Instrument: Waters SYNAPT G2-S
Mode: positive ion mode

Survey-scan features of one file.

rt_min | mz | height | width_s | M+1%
1.53 | 154.086 | 7.9e3 | 4 | -
1.53 | 167.082 | 7.5e3 | 4 | -
1.53 | 336.155 | 5.4e3 | 4 | -
1.53 | 165.055 | 5.2e3 | 8 | -
1.53 | 216.087 | 3.8e3 | 7 | -
1.53 | 193.097 | 3.1e3 | 4 | -
1.53 | 165.102 | 2.5e3 | 5 | -
1.53 | 228.087 | 2.2e3 | 9 | -
1.53 | 216.122 | 1.5e3 | 8 | -
1.53 | 264.088 | 1.3e3 | 11 | -
1.55 | 151.087 | 6.3e3 | 4 | -
1.55 | 248.094 | 5.7e3 | 5 | -
1.55 | 364.138 | 3.7e3 | 3 | -
1.55 | 282.180 | 2.9e3 | 5 | -
1.55 | 148.112 | 2.5e3 | 4 | -
1.55 | 139.087 | 2.5e3 | 9 | -
1.55 | 292.084 | 2.2e3 | 7 | -
1.55 | 173.129 | 2.0e3 | 9 | -
1.55 | 169.050 | 1.8e3 | 5 | -
1.55 | 230.082 | 9.4e2 | 6 | -
1.57 | 197.092 | 7.3e3 | 7 | -
1.57 | 315.155 | 5.9e3 | 4 | -
1.57 | 154.098 | 5.2e3 | 4 | -
1.57 | 179.082 | 5.1e3 | 4 | -
1.57 | 292.165 | 4.6e3 | 9 | -
1.57 | 152.107 | 4.4e3 | 5 | -
1.57 | 174.091 | 3.5e3 | 6 | -
1.57 | 266.102 | 2.8e3 | 8 | -
1.57 | 234.079 | 2.0e3 | 7 | -
1.57 | 218.047 | 1.5e3 | 4 | -
1.57 | 149.107 | 1.1e3 | 13 | -
1.59 | 245.150 | 8.2e3 | 4 | -
1.59 | 214.108 | 7.4e3 | 7 | -
1.59 | 151.123 | 4.0e3 | 4 | -
1.59 | 224.128 | 3.9e3 | 6 | -
1.59 | 176.107 | 3.0e3 | 6 | -
1.59 | 367.148 | 2.8e3 | 7 | -
1.59 | 302.159 | 2.6e3 | 6 | -
1.59 | 351.158 | 2.0e3 | 5 | -
1.59 | 269.113 | 1.9e3 | 5 | -
1.59 | 296.197 | 1.7e3 | 10 | -
1.59 | 155.107 | 1.7e3 | 5 | -
1.59 | 196.060 | 1.6e3 | 4 | -
1.59 | 279.094 | 1.5e3 | 35 | -
1.59 | 222.112 | 1.5e3 | 10 | -
1.59 | 321.144 | 1.5e3 | 10 | -
1.59 | 335.167 | 1.1e3 | 7 | -
1.60 | 286.139 | 7.4e3 | 6 | -
1.60 | 251.103 | 4.4e3 | 6 | -
1.60 | 681.354 | 4.0e3 | 6 | -
1.60 | 240.135 | 4.0e3 | 10 | -
1.60 | 186.112 | 3.8e3 | 7 | -
1.60 | 241.070 | 3.6e3 | 3 | -
1.60 | 244.130 | 3.3e3 | 7 | -
1.60 | 173.082 | 3.2e3 | 4 | -
1.60 | 206.083 | 3.1e3 | 8 | -
1.60 | 165.093 | 3.0e3 | 7 | -
1.60 | 171.113 | 3.0e3 | 8 | -
1.60 | 268.129 | 2.9e3 | 6 | -
1.60 | 439.170 | 2.8e3 | 7 | -
1.60 | 164.107 | 2.7e3 | 8 | -
1.60 | 177.055 | 2.6e3 | 9 | -
1.60 | 306.145 | 2.0e3 | 10 | -
1.60 | 178.122 | 1.8e3 | 6 | -
1.60 | 258.134 | 1.6e3 | 12 | -
1.60 | 181.049 | 1.5e3 | 6 | -
1.60 | 181.133 | 1.4e3 | 16 | -
1.60 | 341.170 | 1.1e3 | 11 | -
1.60 | 380.133 | 1.0e3 | 11 | -
1.60 | 355.187 | 9.8e2 | 8 | -
1.62 | 198.124 | 8.5e3 | 5 | -
1.62 | 206.117 | 8.3e3 | 5 | -
1.62 | 205.097 | 8.0e3 | 4 | -
1.62 | 255.134 | 7.7e3 | 5 | -
1.62 | 261.145 | 7.1e3 | 6 | -
1.62 | 144.081 | 6.2e3 | 6 | -
1.62 | 179.070 | 5.5e3 | 6 | -
1.62 | 164.037 | 4.1e3 | 5 | -
1.62 | 295.165 | 3.6e3 | 11 | -
1.62 | 250.144 | 3.3e3 | 7 | -
1.62 | 223.144 | 3.2e3 | 9 | -
1.62 | 197.080 | 2.4e3 | 17 | -
1.62 | 183.101 | 1.3e3 | 9 | -
1.62 | 346.147 | 1.2e3 | 9 | -
1.62 | 363.156 | 1.0e3 | 5 | -
1.62 | 396.128 | 9.3e2 | 20 | -
1.65 | 313.139 | 8.5e3 | 5 | -
1.65 | 207.065 | 6.4e3 | 5 | -
1.65 | 226.069 | 4.7e3 | 4 | -
1.65 | 139.123 | 4.5e3 | 5 | -
1.65 | 198.076 | 3.9e3 | 7 | -
1.65 | 140.071 | 3.6e3 | 5 | -
1.65 | 307.166 | 3.6e3 | 7 | -
1.65 | 225.075 | 3.4e3 | 6 | -
1.65 | 277.118 | 3.4e3 | 12 | -
1.65 | 422.201 | 2.8e3 | 4 | -
1.65 | 163.039 | 2.3e3 | 5 | -
1.65 | 125.096 | 2.2e3 | 5 | -
1.65 | 200.128 | 1.9e3 | 16 | -
1.65 | 187.109 | 1.8e3 | 5 | -
1.65 | 280.118 | 1.7e3 | 13 | -
1.65 | 217.098 | 1.4e3 | 17 | -
1.65 | 204.086 | 1.4e3 | 9 | -
1.65 | 252.086 | 1.2e3 | 13 | -
1.65 | 337.175 | 1.1e3 | 12 | -
1.65 | 235.144 | 1.0e3 | 9 | -
1.65 | 233.129 | 7.3e2 | 11 | -
1.67 | 426.197 | 7.5e3 | 3 | -
1.67 | 156.102 | 6.1e3 | 6 | -
1.67 | 155.070 | 5.4e3 | 5 | -
1.67 | 219.115 | 4.9e3 | 5 | -
1.67 | 178.086 | 4.1e3 | 5 | -
1.67 | 247.108 | 3.9e3 | 6 | -
1.67 | 357.210 | 3.5e3 | 6 | -
1.67 | 123.044 | 3.4e3 | 9 | -
1.67 | 282.146 | 2.2e3 | 8 | -
1.67 | 263.103 | 1.8e3 | 7 | -
1.67 | 290.104 | 1.7e3 | 9 | -
1.67 | 322.132 | 1.6e3 | 9 | -
1.67 | 293.149 | 1.4e3 | 20 | -
1.67 | 325.176 | 1.4e3 | 18 | -
1.67 | 314.159 | 1.4e3 | 8 | -
1.67 | 309.181 | 1.3e3 | 10 | -
1.67 | 193.086 | 1.0e3 | 9 | -
1.67 | 148.076 | 7.6e2 | 12 | -
1.68 | 152.071 | 5.3e3 | 4 | -
1.68 | 338.134 | 5.2e3 | 4 | -
1.68 | 110.060 | 3.3e3 | 8 | -
1.68 | 207.113 | 3.3e3 | 18 | -
1.68 | 328.100 | 2.4e3 | 6 | -
1.68 | 191.118 | 1.8e3 | 9 | -
1.68 | 289.120 | 1.8e3 | 5 | -
1.68 | 393.223 | 1.2e3 | 7 | -
1.68 | 182.118 | 9.1e2 | 9 | -
1.70 | 271.060 | 8.3e3 | 4 | -
1.70 | 245.160 | 4.7e3 | 4 | -
1.70 | 310.145 | 4.2e3 | 6 | -
1.70 | 623.125 | 3.8e3 | 4 | -
1.70 | 231.170 | 3.6e3 | 6 | -
1.70 | 183.113 | 3.3e3 | 5 | -
1.70 | 310.212 | 2.9e3 | 4 | -
1.70 | 284.148 | 2.3e3 | 7 | -
1.70 | 259.202 | 1.9e3 | 4 | -
1.70 | 155.118 | 1.9e3 | 11 | -
1.70 | 214.144 | 1.9e3 | 8 | -
1.70 | 353.171 | 1.7e3 | 8 | -
1.70 | 109.065 | 8.1e2 | 7 | -
1.72 | 220.063 | 6.1e3 | 5 | -
1.72 | 159.029 | 5.2e3 | 5 | -
1.72 | 401.238 | 4.0e3 | 4 | -
1.72 | 339.157 | 2.2e3 | 13 | -
1.72 | 212.128 | 1.1e3 | 5 | -
1.73 | 133.086 | 6.3e3 | 7 | -
1.73 | 241.106 | 6.0e3 | 4 | -
1.73 | 181.086 | 6.0e3 | 4 | -
1.73 | 208.061 | 4.8e3 | 4 | -
1.73 | 177.112 | 3.4e3 | 8 | -
1.73 | 232.097 | 3.1e3 | 4 | -
1.73 | 317.119 | 2.8e3 | 7 | -
1.73 | 240.087 | 8.8e2 | 6 | -
1.73 | 103.054 | 8.6e2 | 11 | -
1.73 | 305.150 | 8.4e2 | 5 | -
1.73 | 133.065 | 8.0e2 | 14 | -
1.75 | 259.075 | 3.3e3 | 3 | -
1.75 | 164.036 | 3.3e3 | 4 | -
1.75 | 273.076 | 1.6e3 | 7 | -
1.75 | 261.089 | 1.1e3 | 11 | -
1.75 | 293.115 | 9.6e2 | 10 | -
1.77 | 146.060 | 5.3e3 | 4 | -
1.77 | 107.049 | 4.5e3 | 5 | -
1.77 | 202.107 | 3.9e3 | 5 | -
1.77 | 274.111 | 3.2e3 | 12 | -
1.77 | 250.109 | 2.7e3 | 6 | -
1.77 | 149.060 | 2.4e3 | 8 | -
1.77 | 257.085 | 2.3e3 | 6 | -
1.77 | 192.066 | 2.2e3 | 7 | -
1.77 | 165.139 | 1.4e3 | 5 | -
1.77 | 254.150 | 1.2e3 | 14 | -
1.77 | 205.123 | 9.1e2 | 11 | -
1.79 | 137.060 | 8.4e3 | 3 | -
1.79 | 283.165 | 6.0e3 | 4 | -
1.79 | 186.058 | 5.8e3 | 5 | -
1.79 | 332.134 | 5.6e3 | 6 | -
1.79 | 130.050 | 5.2e3 | 18 | -
1.79 | 211.144 | 4.6e3 | 4 | -
1.79 | 131.086 | 3.5e3 | 7 | -
1.79 | 156.102 | 2.8e3 | 5 | -
1.79 | 445.263 | 2.7e3 | 4 | -
1.79 | 125.060 | 2.7e3 | 3 | -
1.79 | 222.076 | 2.4e3 | 4 | -
1.79 | 128.107 | 1.9e3 | 8 | -
1.79 | 189.102 | 1.3e3 | 8 | -
1.79 | 209.080 | 1.1e3 | 14 | -
1.79 | 249.087 | 9.0e2 | 10 | -
1.80 | 254.102 | 8.6e3 | 4 | -
1.80 | 251.139 | 7.4e3 | 7 | -
1.80 | 180.102 | 5.8e3 | 4 | -
1.80 | 225.123 | 5.5e3 | 6 | -
1.80 | 221.128 | 4.7e3 | 5 | -
1.80 | 283.128 | 4.5e3 | 9 | -
1.80 | 178.086 | 4.2e3 | 4 | -
1.80 | 205.097 | 3.6e3 | 5 | -
1.80 | 320.122 | 3.4e3 | 4 | -
1.80 | 265.154 | 2.5e3 | 15 | -
1.80 | 237.159 | 2.5e3 | 5 | -
1.80 | 224.092 | 2.3e3 | 31 | -
1.80 | 164.107 | 2.2e3 | 4 | -
1.80 | 228.123 | 2.0e3 | 6 | -
1.80 | 360.201 | 1.7e3 | 6 | -
1.80 | 341.122 | 1.4e3 | 11 | -
1.82 | 134.060 | 7.6e3 | 6 | -
1.82 | 427.135 | 7.1e3 | 4 | -
1.82 | 192.103 | 4.6e3 | 4 | -
1.82 | 167.107 | 3.3e3 | 5 | -
1.82 | 198.112 | 3.1e3 | 8 | -
1.82 | 406.206 | 3.1e3 | 4 | -
1.82 | 121.065 | 3.0e3 | 11 | -
1.82 | 153.091 | 3.0e3 | 7 | -
1.82 | 145.101 | 2.9e3 | 10 | -
1.82 | 178.050 | 2.8e3 | 7 | -
1.82 | 220.096 | 2.7e3 | 4 | -
1.82 | 259.109 | 2.4e3 | 6 | -
1.82 | 238.106 | 2.3e3 | 12 | -
1.82 | 246.079 | 2.3e3 | 6 | -
1.82 | 232.117 | 1.7e3 | 10 | -
1.82 | 173.096 | 1.2e3 | 10 | -
1.82 | 106.065 | 9.1e2 | 6 | -
1.82 | 233.117 | 7.8e2 | 7 | -
1.84 | 285.085 | 7.5e3 | 3 | -
1.84 | 158.060 | 6.8e3 | 3 | -
1.84 | 271.060 | 6.3e3 | 4 | -
1.84 | 192.138 | 3.6e3 | 4 | -
1.84 | 229.155 | 3.4e3 | 5 | -
1.84 | 372.126 | 3.2e3 | 3 | -
1.84 | 242.139 | 3.1e3 | 4 | -
1.84 | 246.095 | 3.1e3 | 5 | -
1.84 | 316.212 | 3.0e3 | 4 | -
1.84 | 204.102 | 2.7e3 | 5 | -
1.84 | 207.065 | 2.6e3 | 6 | -
1.84 | 327.140 | 2.2e3 | 6 | -
1.84 | 119.086 | 1.8e3 | 9 | -
1.84 | 333.145 | 1.4e3 | 17 | -
1.84 | 304.121 | 8.7e2 | 4 | -
1.85 | 227.139 | 8.0e3 | 4 | -
1.85 | 195.102 | 6.8e3 | 3 | -
1.85 | 246.170 | 2.7e3 | 8 | -
1.85 | 132.045 | 2.7e3 | 4 | -
1.85 | 565.154 | 2.7e3 | 5 | -
1.85 | 283.112 | 2.5e3 | 6 | -
1.85 | 254.138 | 2.4e3 | 7 | -
1.85 | 168.102 | 2.3e3 | 8 | -
1.85 | 174.056 | 1.9e3 | 5 | -
1.85 | 281.099 | 1.2e3 | 14 | -
1.85 | 239.090 | 1.0e3 | 11 | -
1.85 | 172.076 | 9.8e2 | 7 | -
1.85 | 324.228 | 9.5e2 | 9 | -
1.87 | 209.129 | 8.4e3 | 7 | -
1.87 | 153.139 | 6.3e3 | 5 | -
1.87 | 160.076 | 6.1e3 | 6 | -
1.87 | 181.086 | 5.8e3 | 5 | -
1.87 | 266.139 | 4.9e3 | 6 | -
1.87 | 330.191 | 4.6e3 | 4 | -
1.87 | 163.076 | 3.5e3 | 6 | -
1.87 | 250.144 | 3.3e3 | 9 | -
1.87 | 135.081 | 3.2e3 | 6 | -
1.87 | 211.133 | 1.7e3 | 6 | -
1.87 | 248.129 | 9.5e2 | 9 | -
1.87 | 145.065 | 7.5e2 | 12 | -
1.89 | 189.127 | 8.5e3 | 6 | -
1.89 | 166.086 | 7.8e3 | 5 | -
1.89 | 261.091 | 7.5e3 | 4 | -
1.89 | 180.066 | 7.4e3 | 4 | -
1.89 | 231.113 | 6.3e3 | 7 | -
1.89 | 145.029 | 5.1e3 | 6 | -
1.89 | 123.044 | 5.1e3 | 6 | -
1.89 | 207.138 | 5.0e3 | 8 | -
1.89 | 214.086 | 4.7e3 | 5 | -
1.89 | 132.102 | 4.2e3 | 4 | -
1.89 | 201.124 | 3.7e3 | 6 | -
1.89 | 181.097 | 3.5e3 | 5 | -
1.89 | 168.081 | 3.4e3 | 7 | -
1.89 | 219.138 | 2.0e3 | 10 | -
1.89 | 232.133 | 1.9e3 | 13 | -
1.89 | 270.134 | 1.8e3 | 8 | -
1.89 | 311.147 | 1.5e3 | 13 | -
1.92 | 109.101 | 8.2e3 | 4 | -
1.92 | 143.072 | 4.4e3 | 5 | -
1.92 | 343.137 | 4.3e3 | 6 | -
1.92 | 123.117 | 4.1e3 | 4 | -
1.92 | 331.132 | 3.7e3 | 8 | -
1.92 | 275.139 | 3.1e3 | 6 | -
1.92 | 162.022 | 1.2e3 | 6 | -
1.93 | 161.107 | 7.5e3 | 5 | -
1.93 | 162.091 | 5.1e3 | 7 | -
1.93 | 176.107 | 4.4e3 | 10 | -
1.93 | 148.076 | 4.3e3 | 11 | -
1.93 | 122.060 | 4.3e3 | 5 | -
1.93 | 128.071 | 4.2e3 | 5 | -
1.93 | 345.159 | 3.6e3 | 7 | -
1.93 | 176.072 | 3.4e3 | 5 | -
1.93 | 357.152 | 3.1e3 | 5 | -
1.93 | 253.154 | 2.8e3 | 6 | -
1.93 | 346.196 | 1.3e3 | 7 | -
1.93 | 378.168 | 1.0e3 | 6 | -
1.93 | 155.070 | 7.2e2 | 5 | -
1.95 | 411.162 | 6.7e3 | 3 | -
1.95 | 131.086 | 3.8e3 | 4 | -
1.95 | 341.080 | 3.3e3 | 5 | -
1.95 | 550.342 | 2.6e3 | 3 | -
1.95 | 173.132 | 1.5e3 | 9 | -
1.95 | 286.110 | 1.4e3 | 4 | -
1.95 | 229.105 | 1.3e3 | 10 | -
1.95 | 182.082 | 1.1e3 | 8 | -
1.97 | 172.061 | 3.3e3 | 3 | -
1.97 | 253.118 | 2.5e3 | 7 | -
1.97 | 125.096 | 1.9e3 | 5 | -
1.97 | 177.103 | 1.3e3 | 13 | -
1.97 | 277.155 | 8.4e2 | 6 | -
1.99 | 179.107 | 5.3e3 | 4 | -
1.99 | 136.076 | 4.8e3 | 5 | -
1.99 | 240.122 | 3.6e3 | 8 | -
1.99 | 164.037 | 2.5e3 | 7 | -
1.99 | 122.027 | 2.3e3 | 7 | -
1.99 | 367.132 | 2.1e3 | 5 | -
1.99 | 161.096 | 1.8e3 | 5 | -
1.99 | 224.092 | 1.5e3 | 9 | -
1.99 | 287.055 | 1.2e3 | 5 | -
1.99 | 170.061 | 1.2e3 | 6 | -
1.99 | 221.118 | 1.0e3 | 6 | -
1.99 | 152.071 | 8.4e2 | 5 | -
1.99 | 227.164 | 7.7e2 | 10 | -
2.00 | 200.107 | 8.0e3 | 6 | -
2.00 | 367.153 | 7.3e3 | 6 | -
2.00 | 303.154 | 7.2e3 | 4 | -
2.00 | 178.087 | 4.0e3 | 4 | -
2.00 | 243.135 | 3.2e3 | 3 | -
2.00 | 159.092 | 3.0e3 | 6 | -
2.00 | 132.081 | 2.6e3 | 10 | -
2.00 | 195.076 | 2.2e3 | 6 | -
2.00 | 105.070 | 2.2e3 | 19 | -
2.00 | 177.091 | 2.0e3 | 7 | -
2.02 | 170.081 | 6.8e3 | 7 | -
2.02 | 151.112 | 6.0e3 | 4 | -
2.02 | 158.081 | 4.7e3 | 5 | -
2.02 | 244.100 | 4.5e3 | 4 | -
2.02 | 206.081 | 3.8e3 | 5 | -
2.02 | 153.055 | 3.2e3 | 3 | -
2.02 | 342.191 | 2.9e3 | 5 | -
2.02 | 149.071 | 9.8e2 | 6 | -
2.04 | 653.134 | 4.0e3 | 3 | -
2.04 | 196.097 | 3.8e3 | 4 | -
2.04 | 207.101 | 1.9e3 | 5 | -
2.04 | 360.192 | 1.6e3 | 4 | -
2.04 | 262.110 | 1.2e3 | 10 | -
2.04 | 161.060 | 5.7e2 | 8 | -
2.05 | 237.123 | 4.6e3 | 3 | -
2.05 | 319.127 | 4.5e3 | 3 | -
2.05 | 353.083 | 3.5e3 | 6 | -
2.05 | 252.122 | 2.4e3 | 6 | -
2.05 | 214.107 | 7.1e2 | 6 | -
2.07 | 118.065 | 4.1e3 | 5 | -
2.07 | 144.044 | 3.8e3 | 5 | -
2.07 | 267.120 | 3.7e3 | 9 | -
2.07 | 242.139 | 3.7e3 | 4 | -
2.07 | 137.096 | 3.0e3 | 6 | -
2.07 | 263.089 | 2.5e3 | 4 | -
2.07 | 236.091 | 2.3e3 | 5 | -
2.07 | 241.104 | 2.3e3 | 4 | -
2.07 | 410.105 | 2.1e3 | 3 | -
2.07 | 311.159 | 1.5e3 | 4 | -
2.07 | 269.136 | 1.2e3 | 17 | -
2.07 | 214.144 | 9.3e2 | 7 | -
2.09 | 193.086 | 3.2e3 | 4 | -
2.09 | 123.044 | 3.1e3 | 4 | -
2.09 | 239.090 | 1.9e3 | 11 | -
2.09 | 266.102 | 1.5e3 | 6 | -
2.09 | 260.094 | 1.3e3 | 8 | -
2.09 | 203.108 | 5.6e2 | 7 | -
2.11 | 253.155 | 8.6e3 | 4 | -
2.11 | 209.117 | 8.5e3 | 4 | -
2.11 | 149.096 | 6.4e3 | 5 | -
2.11 | 191.107 | 5.8e3 | 6 | -
2.11 | 154.123 | 4.9e3 | 7 | -
2.11 | 249.110 | 4.4e3 | 5 | -
2.11 | 120.081 | 4.2e3 | 4 | -
2.11 | 227.128 | 3.9e3 | 4 | -
2.11 | 329.153 | 3.4e3 | 4 | -
2.11 | 260.149 | 2.9e3 | 5 | -
2.11 | 147.117 | 2.0e3 | 14 | -
2.11 | 148.076 | 1.6e3 | 4 | -
2.11 | 244.117 | 1.3e3 | 7 | -
2.11 | 443.166 | 9.7e2 | 8 | -
2.11 | 235.095 | 9.5e2 | 9 | -
2.11 | 375.155 | 9.0e2 | 10 | -
2.11 | 191.071 | 7.9e2 | 9 | -
2.11 | 268.119 | 7.3e2 | 10 | -
2.11 | 261.149 | 7.2e2 | 13 | -
2.11 | 177.127 | 7.1e2 | 13 | -
2.11 | 206.045 | 5.4e2 | 13 | -
2.12 | 265.155 | 6.3e3 | 3 | -
